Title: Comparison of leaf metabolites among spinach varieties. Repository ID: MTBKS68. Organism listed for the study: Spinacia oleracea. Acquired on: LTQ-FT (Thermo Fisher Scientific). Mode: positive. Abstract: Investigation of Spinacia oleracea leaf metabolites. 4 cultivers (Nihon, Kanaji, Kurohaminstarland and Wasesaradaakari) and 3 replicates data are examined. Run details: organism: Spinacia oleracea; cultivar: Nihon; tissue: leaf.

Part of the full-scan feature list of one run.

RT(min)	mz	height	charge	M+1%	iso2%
43.40	782.573	2.5e4	-	-	-
43.40	376.030	2.3e4	-	-	-
43.40	788.609	2.3e4	-	-	-
43.40	380.287	1.7e4	-	-	-
43.40	776.557	1.6e4	-	-	-
43.40	1021.544	1.3e4	-	-	-
43.40	304.641	1.2e4	-	-	-
43.40	468.797	9.4e3	-	-	-
43.40	1008.647	5.8e3	-	-	-
43.43	956.564	4.7e4	1	80	-
43.43	760.615	3.5e4	1	44	-
43.43	609.264	2.9e4	1	35	-
43.43	381.036	2.6e4	-	-	-
43.43	142.097	2.6e4	-	-	-
43.43	335.258	2.3e4	-	-	-
43.46	380.294	3.3e4	2	44	-
43.46	758.529	1.2e4	1	54	-
43.50	968.633	3.2e4	-	-	-
43.50	376.031	2.6e4	-	-	-
43.50	595.472	1.8e4	-	-	-
43.50	1007.643	1.2e4	-	-	-
43.50	760.631	1.2e4	-	-	-
43.50	775.474	1.1e4	-	-	-
43.50	613.444	1.0e4	-	-	-
43.53	957.066	4.9e4	1	36	-
43.53	760.527	3.2e4	-	-	-
43.53	266.232	2.9e4	-	-	-
43.53	1132.739	2.3e4	-	-	-
43.53	783.575	1.5e4	-	-	-
43.53	189.018	1.2e4	-	-	-
43.53	306.738	1.1e4	-	-	-
43.56	619.436	3.2e4	1	40	-
43.56	1279.710	1.6e4	-	-	-
43.56	853.810	9.7e3	-	-	-
43.56	608.268	9.1e3	-	-	-
43.56	496.329	8.5e3	-	-	-
43.60	776.526	2.5e4	-	-	-
43.60	800.582	1.2e4	-	-	-
43.60	780.493	4.7e3	-	-	-
43.63	959.572	1.9e4	-	-	-
